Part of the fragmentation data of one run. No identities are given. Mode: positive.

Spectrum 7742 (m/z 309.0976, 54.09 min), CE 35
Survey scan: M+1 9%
147.009(100);291.043(24);165.052(23);137.003(7);109.025(3);
273.210(2)

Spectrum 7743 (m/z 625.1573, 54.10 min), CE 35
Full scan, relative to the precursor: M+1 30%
288.094(100);287.142(96);340.247(87);339.129(86);607.877(71);
330.218(67);329.292(54);176.971(39);608.522(28);450.253(27)

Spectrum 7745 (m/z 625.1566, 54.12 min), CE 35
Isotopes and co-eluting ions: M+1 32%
287.064(100);339.062(81);176.974(28);329.205(26);607.212(17);
395.228(9);321.163(4);413.199(2);589.197(2);431.205(2)

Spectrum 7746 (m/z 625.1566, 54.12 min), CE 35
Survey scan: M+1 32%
608.341(100);330.193(66);287.149(55);329.211(49);339.139(46);
288.116(44);340.174(42);177.042(33);607.633(23);396.281(22)

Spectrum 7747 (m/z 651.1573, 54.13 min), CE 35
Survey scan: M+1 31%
271.118(100);519.170(67);520.214(9);272.209(9);565.132(7);
433.152(4);475.175(3);403.336(2)

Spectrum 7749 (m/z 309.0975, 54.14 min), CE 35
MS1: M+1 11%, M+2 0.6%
146.928(100);291.089(21);164.979(21);137.014(7);108.968(3)

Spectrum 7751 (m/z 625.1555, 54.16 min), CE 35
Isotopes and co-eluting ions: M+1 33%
608.294(100);329.129(59);330.186(58);287.093(50);339.109(40);
340.137(33);177.016(33);288.135(31);607.389(30);395.254(22)

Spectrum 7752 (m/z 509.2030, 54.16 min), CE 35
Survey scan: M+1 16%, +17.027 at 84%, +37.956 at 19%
465.297(100);491.462(58);490.336(33);353.110(30);439.355(19);
464.356(18);335.219(16);442.794(14);474.405(14);344.346(14)

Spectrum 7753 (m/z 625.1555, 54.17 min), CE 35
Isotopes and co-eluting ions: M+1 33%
609.420(100);583.419(81);608.552(80);288.094(39);331.227(33);
397.231(28);451.394(25);591.377(23);590.707(22);287.251(17)

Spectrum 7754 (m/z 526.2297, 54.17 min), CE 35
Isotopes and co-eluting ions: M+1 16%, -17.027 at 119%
380.091(100);362.078(23);508.298(12);309.236(7);372.689(5);
345.200(4);357.282(4);249.272(4);507.207(3);344.193(3)

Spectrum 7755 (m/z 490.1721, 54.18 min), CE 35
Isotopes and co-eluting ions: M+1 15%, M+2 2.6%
472.440(100);299.293(40);458.452(36);317.130(34);370.362(26);
440.486(26);481.255(24);193.045(20);424.807(19);240.829(19)

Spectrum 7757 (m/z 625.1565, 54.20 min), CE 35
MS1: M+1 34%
609.314(100);608.497(45);495.446(28);583.543(26);341.152(22);
595.429(21);450.311(17);330.122(15);439.344(14);420.250(14)

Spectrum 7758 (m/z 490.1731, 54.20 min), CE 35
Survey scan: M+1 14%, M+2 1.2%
471.273(100);472.450(84);341.325(58);201.214(40);337.689(35);
307.305(33);348.089(28);473.778(27);436.225(25);364.936(23)

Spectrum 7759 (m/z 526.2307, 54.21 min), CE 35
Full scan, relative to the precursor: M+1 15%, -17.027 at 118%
380.102(100);362.010(37);508.446(28);507.760(11);309.193(5);
494.370(4);469.943(3);440.441(3);475.405(3);200.916(2)

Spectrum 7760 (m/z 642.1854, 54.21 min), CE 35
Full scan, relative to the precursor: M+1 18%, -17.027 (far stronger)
623.455(100);624.347(51);598.362(45);576.406(42);476.271(26);
465.280(26);414.048(25);610.287(24);426.329(23);534.845(23)

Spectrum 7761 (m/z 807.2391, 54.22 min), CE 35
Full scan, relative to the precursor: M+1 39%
271.077(100);520.152(93);272.050(68);519.188(57);521.189(22);
560.302(21);273.135(11);559.247(10);561.358(9);790.326(6)

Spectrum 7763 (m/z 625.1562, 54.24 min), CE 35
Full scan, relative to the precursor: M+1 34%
608.847(100);583.516(45);609.570(44);329.908(25);331.137(22);
450.260(21);451.389(21);288.199(20);495.586(15);569.337(12)

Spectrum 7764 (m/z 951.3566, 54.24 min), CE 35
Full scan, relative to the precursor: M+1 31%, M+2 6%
933.227(100);519.328(35);518.682(11);840.024(6);271.149(5);
665.506(5);791.423(4);915.052(4);847.342(4);903.268(4)

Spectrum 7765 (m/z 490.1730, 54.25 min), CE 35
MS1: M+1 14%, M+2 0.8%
472.294(100);446.352(48);341.260(34);317.263(29);471.270(26);
282.972(17);437.256(16);287.185(16);339.309(16);462.509(15)

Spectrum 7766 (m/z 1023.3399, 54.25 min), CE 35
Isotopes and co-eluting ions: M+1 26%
519.147(100);977.317(58);729.405(16);1004.417(10);976.566(9);
941.363(8);959.321(7);1005.419(5);561.297(5);911.550(5)

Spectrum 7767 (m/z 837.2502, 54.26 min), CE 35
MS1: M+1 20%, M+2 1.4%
549.140(100);301.115(93);286.159(11);463.226(10);589.350(6);
258.112(5);505.183(5);819.424(4);550.231(3);751.120(3)

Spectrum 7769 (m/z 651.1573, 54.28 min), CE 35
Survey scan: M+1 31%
271.099(100);519.106(65);565.207(7);433.194(5);475.252(3);
403.244(2)

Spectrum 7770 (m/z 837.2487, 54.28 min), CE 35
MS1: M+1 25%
549.155(100);301.097(92);286.073(11);463.133(10);589.348(8);
751.265(5);258.148(4);505.188(4);531.265(3);819.290(3)

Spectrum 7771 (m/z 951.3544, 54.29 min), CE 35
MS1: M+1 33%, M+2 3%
933.196(100);519.122(34);907.599(11);685.533(8);469.167(6);
817.563(5);787.575(5);919.943(5);632.626(4);918.310(4)

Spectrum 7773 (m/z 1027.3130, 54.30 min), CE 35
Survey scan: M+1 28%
980.188(100);847.083(70);983.121(55);892.685(48);696.169(41);
519.141(40);893.424(24);837.834(24);937.327(19);1009.098(17)

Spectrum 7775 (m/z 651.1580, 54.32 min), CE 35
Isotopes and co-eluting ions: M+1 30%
271.100(100);519.157(64);565.086(6);433.167(5);475.174(4);
403.202(2)

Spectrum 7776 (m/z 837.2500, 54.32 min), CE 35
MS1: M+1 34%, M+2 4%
549.154(100);301.120(96);463.158(11);286.133(11);589.235(9);
258.070(5);819.240(4);505.265(4);531.236(3);751.225(3)

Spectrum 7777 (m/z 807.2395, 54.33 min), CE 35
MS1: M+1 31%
519.095(100);271.159(99);559.313(19);433.131(4);789.313(4);
313.157(4);541.220(3)

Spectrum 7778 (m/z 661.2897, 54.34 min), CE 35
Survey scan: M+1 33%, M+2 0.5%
538.207(100);643.404(33);629.317(17);611.244(11);642.740(9);
506.309(6);628.178(3);617.380(2)

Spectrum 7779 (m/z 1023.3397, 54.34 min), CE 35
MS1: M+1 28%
977.290(100);519.242(84);729.343(18);959.351(16);561.046(8);
983.778(8);860.461(8);520.281(7);475.445(5);941.421(4)

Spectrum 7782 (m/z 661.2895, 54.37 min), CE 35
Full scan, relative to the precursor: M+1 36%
538.257(100);643.345(38);629.430(11);611.366(9);642.689(9);
506.270(7);628.771(6)

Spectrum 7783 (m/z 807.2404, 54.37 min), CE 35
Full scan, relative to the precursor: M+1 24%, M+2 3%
519.127(100);271.080(94);559.253(17);433.186(5);541.314(4);
475.168(3);789.357(3);519.987(3);788.255(2)

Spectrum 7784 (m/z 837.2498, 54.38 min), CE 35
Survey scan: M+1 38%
549.156(100);301.131(82);463.101(9);286.094(9);589.202(7);
550.198(6);258.069(5);505.114(4);819.263(3);302.238(3)

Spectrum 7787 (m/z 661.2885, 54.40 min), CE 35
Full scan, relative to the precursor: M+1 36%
538.157(100);643.388(30);629.140(20);611.353(10);506.302(9);
642.544(6)

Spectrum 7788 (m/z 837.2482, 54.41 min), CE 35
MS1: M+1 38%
549.172(100);301.132(83);463.123(9);286.179(9);550.253(7);
589.235(7);505.246(4);258.132(4);302.173(4);751.153(3)

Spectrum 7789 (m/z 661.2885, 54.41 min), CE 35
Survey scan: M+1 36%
538.153(100);539.291(34);643.253(24);644.329(11);629.208(10);
611.326(6);506.269(6);630.158(5);612.294(4);507.309(3)

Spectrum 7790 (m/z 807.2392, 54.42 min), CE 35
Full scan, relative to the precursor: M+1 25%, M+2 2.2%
519.226(100);271.107(88);559.126(14);788.550(6);433.213(5);
789.418(4);367.162(3);313.218(3);541.105(3);644.468(2)

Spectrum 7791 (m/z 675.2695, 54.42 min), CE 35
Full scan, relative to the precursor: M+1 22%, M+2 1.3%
643.300(100);657.433(4)

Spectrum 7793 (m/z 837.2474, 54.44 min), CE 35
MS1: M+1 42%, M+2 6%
549.126(100);301.173(82);463.132(9);286.207(9);589.326(7);
550.274(7);258.109(5);302.249(3);505.198(3);751.181(3)

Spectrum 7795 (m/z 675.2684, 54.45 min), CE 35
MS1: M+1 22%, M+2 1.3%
643.293(100);657.391(4)

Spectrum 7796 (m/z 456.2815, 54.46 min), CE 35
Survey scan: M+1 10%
438.313(100);439.348(92);428.446(20);446.902(17);387.172(16);
399.470(16);331.292(12);412.343(11);372.339(11);423.248(11)

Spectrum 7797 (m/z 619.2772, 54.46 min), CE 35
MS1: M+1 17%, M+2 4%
601.237(100);273.152(62);317.165(37);583.423(30);315.196(27);
299.177(20);228.098(18);471.296(15);258.172(11);255.148(10)

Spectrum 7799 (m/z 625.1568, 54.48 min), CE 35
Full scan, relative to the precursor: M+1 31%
287.146(100);339.167(93);329.190(33);177.050(30);607.320(20);
317.150(12);395.155(9);606.405(7);321.248(5);309.194(4)

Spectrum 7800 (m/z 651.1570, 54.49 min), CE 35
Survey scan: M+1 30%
271.108(100);519.172(67);272.145(9);520.183(9);565.100(7);
433.094(5);475.184(4);403.279(2)

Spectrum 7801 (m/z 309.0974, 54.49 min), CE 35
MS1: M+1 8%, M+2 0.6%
146.922(100);291.121(30);165.016(4)

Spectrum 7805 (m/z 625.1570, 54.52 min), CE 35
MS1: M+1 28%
287.106(100);339.075(76);177.031(32);607.032(28);329.201(23);
317.097(23);309.148(10);395.223(7);321.119(6);359.168(5)

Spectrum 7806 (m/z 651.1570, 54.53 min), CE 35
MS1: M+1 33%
271.111(100);519.149(66);520.136(12);272.103(10);565.113(7);
433.141(5);475.193(4);403.279(2)

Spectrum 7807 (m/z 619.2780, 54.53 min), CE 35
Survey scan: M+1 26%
601.436(100);273.160(66);317.204(41);583.273(32);315.259(28);
299.243(25);471.348(24);228.161(23);258.157(19);303.265(14)

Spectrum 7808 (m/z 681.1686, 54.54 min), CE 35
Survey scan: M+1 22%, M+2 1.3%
301.128(100);549.207(51);286.162(11);595.296(8);463.142(6);
505.246(4);258.107(3);662.415(2);433.283(2)

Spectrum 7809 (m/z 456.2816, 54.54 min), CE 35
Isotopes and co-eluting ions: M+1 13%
438.375(100);439.436(85);413.276(26);425.218(25);414.137(24);
394.108(23);356.261(18);398.044(13);415.172(13);410.386(13)

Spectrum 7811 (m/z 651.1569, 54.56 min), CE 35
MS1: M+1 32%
271.109(100);519.150(66);520.139(10);272.197(9);565.124(7);
433.159(4);475.217(3);403.294(3)

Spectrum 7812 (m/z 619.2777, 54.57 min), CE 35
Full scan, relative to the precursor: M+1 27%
601.460(100);273.228(84);317.132(55);315.217(45);583.445(43);
600.826(36);471.301(34);299.251(31);258.163(23);228.089(22)

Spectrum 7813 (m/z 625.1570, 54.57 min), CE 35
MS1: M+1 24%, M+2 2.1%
287.084(100);339.143(83);177.083(36);317.188(28);329.119(27);
607.299(24);309.142(14);606.654(10);359.153(7);431.180(5)

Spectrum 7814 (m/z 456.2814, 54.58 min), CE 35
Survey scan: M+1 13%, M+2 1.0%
438.212(100);397.154(25);313.318(16);368.290(16);412.213(16);
257.204(15);199.082(13);304.345(12);265.210(9);331.013(8)

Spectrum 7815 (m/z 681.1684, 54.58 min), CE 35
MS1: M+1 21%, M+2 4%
301.057(100);549.167(56);286.076(10);595.210(7);463.139(5);
505.279(4);258.143(2);662.404(2);663.216(2)

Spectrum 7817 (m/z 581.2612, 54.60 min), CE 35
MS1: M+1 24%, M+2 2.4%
405.255(100);562.714(63);537.232(49);536.426(48);563.500(47);
243.267(39);571.637(25);544.924(25);515.494(24);355.078(22)

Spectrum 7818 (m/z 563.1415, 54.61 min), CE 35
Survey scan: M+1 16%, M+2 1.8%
315.153(100);477.112(30);519.342(9);545.153(5)

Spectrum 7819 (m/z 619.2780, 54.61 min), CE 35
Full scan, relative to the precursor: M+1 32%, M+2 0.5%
602.332(100);273.153(90);601.276(81);317.200(49);315.210(33);
274.158(31);583.448(30);299.191(29);228.141(28);584.443(27)

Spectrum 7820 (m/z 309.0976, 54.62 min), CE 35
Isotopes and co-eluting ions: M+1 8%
146.925(100);291.210(50);165.060(3)

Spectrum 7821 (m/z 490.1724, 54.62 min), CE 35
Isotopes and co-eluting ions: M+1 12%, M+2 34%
472.320(100);462.219(63);337.124(54);471.432(42);339.204(33);
147.144(29);353.293(26);283.226(24);416.751(22);481.123(19)

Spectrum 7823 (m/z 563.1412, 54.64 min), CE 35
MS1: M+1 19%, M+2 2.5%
315.136(100);477.136(31);519.205(10);545.219(4)

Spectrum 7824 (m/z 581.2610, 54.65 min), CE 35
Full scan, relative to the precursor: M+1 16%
563.256(100);562.425(88);405.021(71);536.265(66);537.345(56);
261.035(45);568.538(28);225.179(21);434.234(18);499.417(18)

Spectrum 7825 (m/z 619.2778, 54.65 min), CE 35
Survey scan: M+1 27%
601.354(100);273.138(93);602.347(85);317.233(54);315.143(41);
299.140(32);583.312(31);274.195(29);584.362(26);228.110(24)

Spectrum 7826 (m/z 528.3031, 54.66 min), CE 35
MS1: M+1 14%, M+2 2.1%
510.479(100);496.451(66);511.252(58);487.272(52);396.317(48);
367.168(42);357.206(38);492.315(21);358.167(21);486.389(21)

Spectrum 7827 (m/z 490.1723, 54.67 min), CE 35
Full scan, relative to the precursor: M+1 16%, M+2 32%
472.226(100);444.416(36);337.103(36);370.388(35);480.903(32);
471.395(31);422.055(30);442.186(25);432.910(24);365.076(24)

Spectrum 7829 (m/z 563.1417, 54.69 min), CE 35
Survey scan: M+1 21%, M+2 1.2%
315.115(100);477.157(30);519.280(9);545.247(4)

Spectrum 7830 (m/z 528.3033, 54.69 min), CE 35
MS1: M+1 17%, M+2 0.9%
510.348(100);519.606(41);362.064(24);364.223(20);403.289(19);
475.831(17);500.516(17);482.062(17);348.292(17);363.237(16)

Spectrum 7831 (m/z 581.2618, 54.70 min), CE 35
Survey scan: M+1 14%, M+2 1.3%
563.217(100);537.380(76);404.958(58);434.144(35);535.064(28);
536.358(26);417.183(20);477.266(17);571.886(17);387.250(16)

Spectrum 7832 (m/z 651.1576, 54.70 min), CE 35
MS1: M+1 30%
271.090(100);520.182(91);272.093(87);521.218(38);273.197(26);
519.161(25);566.026(13);476.242(5);434.228(4);567.243(4)

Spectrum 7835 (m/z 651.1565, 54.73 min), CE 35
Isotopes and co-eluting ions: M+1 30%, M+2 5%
271.094(100);519.187(67);565.140(6);433.199(5);475.220(4);
403.320(2)

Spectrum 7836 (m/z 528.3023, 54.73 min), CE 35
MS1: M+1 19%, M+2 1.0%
510.548(100);365.744(41);492.217(40);348.416(34);446.746(32);
483.894(32);438.315(31);458.266(24);465.037(22);519.529(20)

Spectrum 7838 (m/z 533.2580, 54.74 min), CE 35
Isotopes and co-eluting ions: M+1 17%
445.278(100);271.077(3);446.313(3);335.271(3)

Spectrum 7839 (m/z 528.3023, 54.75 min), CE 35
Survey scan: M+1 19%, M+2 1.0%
511.316(100);445.237(42);349.382(35);465.367(27);443.287(22);
449.653(21);520.571(21);519.170(20);365.226(19);324.993(18)

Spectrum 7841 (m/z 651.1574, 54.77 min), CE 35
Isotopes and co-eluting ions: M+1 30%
271.106(100);519.162(64);565.192(6);433.235(5);475.212(3);
403.287(2)

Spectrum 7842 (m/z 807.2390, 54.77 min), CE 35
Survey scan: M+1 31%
519.142(100);271.055(88);289.070(24);559.246(18);253.082(6);
433.226(6);789.302(4);788.360(4);475.083(2);295.250(2)

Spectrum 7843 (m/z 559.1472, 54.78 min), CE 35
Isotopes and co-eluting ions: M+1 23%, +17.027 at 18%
311.175(100);541.337(78);540.382(53);293.132(29);515.364(17);
395.136(17);504.989(15);271.105(14);329.163(14);523.362(12)

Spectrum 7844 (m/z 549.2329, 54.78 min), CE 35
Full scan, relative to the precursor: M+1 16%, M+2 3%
301.159(100);463.120(24);531.214(9);505.323(7);417.256(4)

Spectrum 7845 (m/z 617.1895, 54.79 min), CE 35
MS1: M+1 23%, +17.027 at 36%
599.452(100);598.379(34);469.317(26);315.120(19);581.338(14);
573.286(13);589.258(10);555.575(10);454.364(10);571.548(9)

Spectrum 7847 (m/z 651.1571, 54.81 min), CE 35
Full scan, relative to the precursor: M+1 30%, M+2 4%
271.096(100);519.148(64);565.107(6);433.183(4);475.261(3);
403.284(2)

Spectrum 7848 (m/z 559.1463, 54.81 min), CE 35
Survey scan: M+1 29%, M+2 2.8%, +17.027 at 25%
395.214(100);311.164(97);541.337(63);347.071(32);329.162(28);
540.347(26);522.897(25);455.321(24);434.069(21);271.190(14)

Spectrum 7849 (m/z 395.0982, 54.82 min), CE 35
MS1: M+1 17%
146.915(100);377.129(14);291.190(12);119.010(5);164.987(4);
231.082(4);126.992(3)

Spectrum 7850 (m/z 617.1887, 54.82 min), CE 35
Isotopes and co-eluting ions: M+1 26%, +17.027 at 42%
599.359(100);598.561(58);469.296(29);315.156(23);573.401(17);
452.203(15);454.313(15);581.237(14);572.375(13);555.331(9)

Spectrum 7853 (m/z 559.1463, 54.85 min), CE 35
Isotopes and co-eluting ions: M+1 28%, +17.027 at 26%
395.211(100);311.222(50);541.346(29);523.242(16);329.231(13);
434.262(12);540.415(11);477.429(10);265.094(8);469.080(7)

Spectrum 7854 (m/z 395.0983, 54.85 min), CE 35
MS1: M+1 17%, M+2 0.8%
146.914(100);377.161(13);291.111(13);119.000(5);165.019(4);
127.016(3);231.097(3)

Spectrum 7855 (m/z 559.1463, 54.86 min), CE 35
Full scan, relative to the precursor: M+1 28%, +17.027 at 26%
541.217(100);542.261(92);434.252(65);311.117(61);515.382(40);
312.117(35);359.261(24);413.077(21);396.816(19);543.106(19)

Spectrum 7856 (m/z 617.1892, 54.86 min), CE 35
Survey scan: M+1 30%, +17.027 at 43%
599.430(100);315.243(39);454.366(31);598.345(15);573.393(14);
581.401(11);271.265(10);589.328(9);582.445(5);303.291(5)

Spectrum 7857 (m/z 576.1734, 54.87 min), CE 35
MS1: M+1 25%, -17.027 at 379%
395.178(100);558.632(73);557.335(5);557.941(4)

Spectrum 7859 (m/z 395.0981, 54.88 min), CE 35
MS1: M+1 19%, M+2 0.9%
146.931(100);377.145(13);291.154(12);164.958(5);118.916(5);
231.028(3);127.009(3)

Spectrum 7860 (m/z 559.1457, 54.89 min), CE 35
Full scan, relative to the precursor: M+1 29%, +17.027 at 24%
541.186(100);311.152(99);542.122(70);271.106(42);551.265(33);
396.279(33);329.140(32);515.104(32);502.332(22);529.047(22)

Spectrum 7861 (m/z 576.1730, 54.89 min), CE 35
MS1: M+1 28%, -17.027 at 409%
395.081(100);558.684(74);557.599(7)

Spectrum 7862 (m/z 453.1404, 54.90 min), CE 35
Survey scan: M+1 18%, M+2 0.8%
146.936(100);291.061(76);309.170(17);435.296(13);271.083(9);
164.972(9);351.136(8);289.071(5);417.209(4);255.043(4)

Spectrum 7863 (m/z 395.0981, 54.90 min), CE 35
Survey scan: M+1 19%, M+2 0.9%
146.932(100);291.110(12);377.161(12);147.964(11);119.045(5);
164.951(4);378.238(4);127.056(3);292.108(3);231.102(3)

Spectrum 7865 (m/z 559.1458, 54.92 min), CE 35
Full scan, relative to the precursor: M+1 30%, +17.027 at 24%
541.262(100);395.196(40);397.122(36);523.240(28);542.083(27);
311.205(26);312.196(25);543.667(25);329.100(24);550.774(22)

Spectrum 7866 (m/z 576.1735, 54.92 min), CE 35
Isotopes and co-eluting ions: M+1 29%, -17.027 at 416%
395.183(100);558.707(61);557.795(10)

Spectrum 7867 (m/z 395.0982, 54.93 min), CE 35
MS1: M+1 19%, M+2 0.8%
146.912(100);377.149(12);291.107(12);147.996(6);118.946(4);
126.992(3);165.054(3);231.057(2)

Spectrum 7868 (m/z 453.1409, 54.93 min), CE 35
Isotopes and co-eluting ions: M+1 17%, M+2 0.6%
146.945(100);291.122(91);309.156(19);435.163(16);271.109(11);
165.010(8);289.001(7);434.499(7);351.126(7);417.157(6)

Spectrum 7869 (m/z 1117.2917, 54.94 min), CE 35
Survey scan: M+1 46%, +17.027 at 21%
617.286(100);599.263(27);585.283(25);825.715(22);937.216(12);
790.330(10);1069.083(9);421.368(9);1082.954(9)

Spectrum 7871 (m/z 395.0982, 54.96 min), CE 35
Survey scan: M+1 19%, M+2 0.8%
146.970(100);377.127(12);291.099(12);118.968(5);164.960(4);
147.962(4);126.941(3);231.085(3)

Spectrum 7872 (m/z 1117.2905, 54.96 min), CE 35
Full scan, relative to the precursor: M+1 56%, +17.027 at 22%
617.135(100);780.713(29);581.261(24);954.642(24);1084.937(21);
585.215(19);1088.449(17);363.296(17);599.544(15);598.782(14)

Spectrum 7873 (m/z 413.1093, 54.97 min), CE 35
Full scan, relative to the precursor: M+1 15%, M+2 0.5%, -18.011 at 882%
394.267(100);395.307(42);371.255(30);298.218(19);381.091(18);
288.143(18);384.165(15);385.401(14);397.394(13);274.991(13)

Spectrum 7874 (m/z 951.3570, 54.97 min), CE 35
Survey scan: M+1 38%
519.159(100);271.160(35);933.267(15);703.315(9);685.419(8);
433.115(4);915.519(3)

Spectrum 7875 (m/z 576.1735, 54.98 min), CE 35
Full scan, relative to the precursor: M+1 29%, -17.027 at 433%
395.069(100);558.611(86);557.762(9);559.632(4);433.327(2);
396.137(2)

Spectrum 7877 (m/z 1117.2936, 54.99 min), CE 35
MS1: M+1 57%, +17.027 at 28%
617.288(100);599.187(23);575.003(11);1081.211(11);733.651(10);
541.081(9)

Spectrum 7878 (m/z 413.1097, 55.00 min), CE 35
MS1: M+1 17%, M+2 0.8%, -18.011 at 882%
394.445(100);395.234(39);376.318(26);398.321(22);169.218(12);
316.337(11);340.239(11);205.224(11);265.172(10);370.396(10)

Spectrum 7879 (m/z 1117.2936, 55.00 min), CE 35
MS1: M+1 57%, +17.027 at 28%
617.337(100);1057.880(35);870.579(25);980.638(25);600.329(21);
1082.303(19);450.355(19);449.187(18);618.564(15)

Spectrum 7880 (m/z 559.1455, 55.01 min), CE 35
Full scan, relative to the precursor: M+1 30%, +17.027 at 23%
395.091(100);543.369(94);542.371(46);397.221(42);461.551(25);
517.519(24);387.218(18);345.320(18);518.502(16);396.424(15)

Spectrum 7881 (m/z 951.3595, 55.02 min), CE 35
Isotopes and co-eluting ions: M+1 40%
519.248(100);271.018(33);933.423(15);685.402(7);703.369(7);
433.159(6);349.121(3);915.267(3);475.060(2)

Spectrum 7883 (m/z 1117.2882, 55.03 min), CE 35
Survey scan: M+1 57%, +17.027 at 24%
617.250(100);1051.195(84);618.273(57);1099.371(20);970.579(19);
525.392(15)

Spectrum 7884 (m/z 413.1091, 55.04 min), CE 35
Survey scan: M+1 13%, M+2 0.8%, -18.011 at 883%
394.303(100);395.409(85);339.689(50);210.906(36);272.203(35);
366.123(34);396.415(25);368.456(23);247.131(18);288.190(17)

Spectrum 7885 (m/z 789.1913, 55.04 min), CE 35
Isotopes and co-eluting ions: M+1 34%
395.096(100);753.219(51);607.257(34);727.168(32);771.152(29);
685.274(28);541.101(20);425.238(20);625.173(19);377.125(16)

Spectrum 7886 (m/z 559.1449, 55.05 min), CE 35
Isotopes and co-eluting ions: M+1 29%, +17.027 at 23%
395.207(100);543.368(60);517.263(38);542.625(34);397.233(29);
474.869(23);485.372(21);552.014(17);424.995(15);384.419(13)

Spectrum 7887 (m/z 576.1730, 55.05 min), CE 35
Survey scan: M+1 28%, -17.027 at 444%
395.160(100);558.780(84);558.024(31);396.236(7);559.967(6);
359.081(3);531.321(3);533.388(2);540.914(2)

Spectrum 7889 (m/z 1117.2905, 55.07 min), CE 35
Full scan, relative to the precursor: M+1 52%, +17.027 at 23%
617.379(100);618.265(32);494.323(23);449.368(11);845.177(8);
611.145(7);754.595(6);528.118(6);767.608(6);876.896(6)

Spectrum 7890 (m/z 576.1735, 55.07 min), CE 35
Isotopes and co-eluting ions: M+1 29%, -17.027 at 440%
395.182(100);558.612(81);557.720(7);396.150(5);559.663(2)

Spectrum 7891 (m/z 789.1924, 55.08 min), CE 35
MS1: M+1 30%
395.188(100);753.201(55);771.045(40);727.236(28);607.158(26);
541.136(22);625.209(21);685.225(16);425.190(16);231.134(13)

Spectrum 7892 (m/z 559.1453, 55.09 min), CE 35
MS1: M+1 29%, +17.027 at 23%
395.211(100);542.940(32);525.290(21);499.198(17);517.436(16);
396.189(13);534.544(12);385.188(10);488.508(9);434.440(9)

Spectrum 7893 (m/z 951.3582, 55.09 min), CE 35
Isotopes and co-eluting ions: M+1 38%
519.149(100);271.049(39);933.366(13);433.041(10);685.452(8);
703.269(8);667.275(3);915.445(2)

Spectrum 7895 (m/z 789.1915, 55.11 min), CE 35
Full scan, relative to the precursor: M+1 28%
395.125(100);753.258(51);727.201(31);607.225(29);771.260(26);
625.314(22);425.147(22);685.268(17);541.287(16);230.967(13)

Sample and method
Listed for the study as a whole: Petroselinum crispum, blank sample
MS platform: LTQ-FT (Thermo Fisher Scientific)
This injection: tissue: shoot; treatment: cultivation shelf grown, 34S labeled; cultivar: Paramount; organism: Petroselinum crispum
Study: LC-MS analysis of parsley
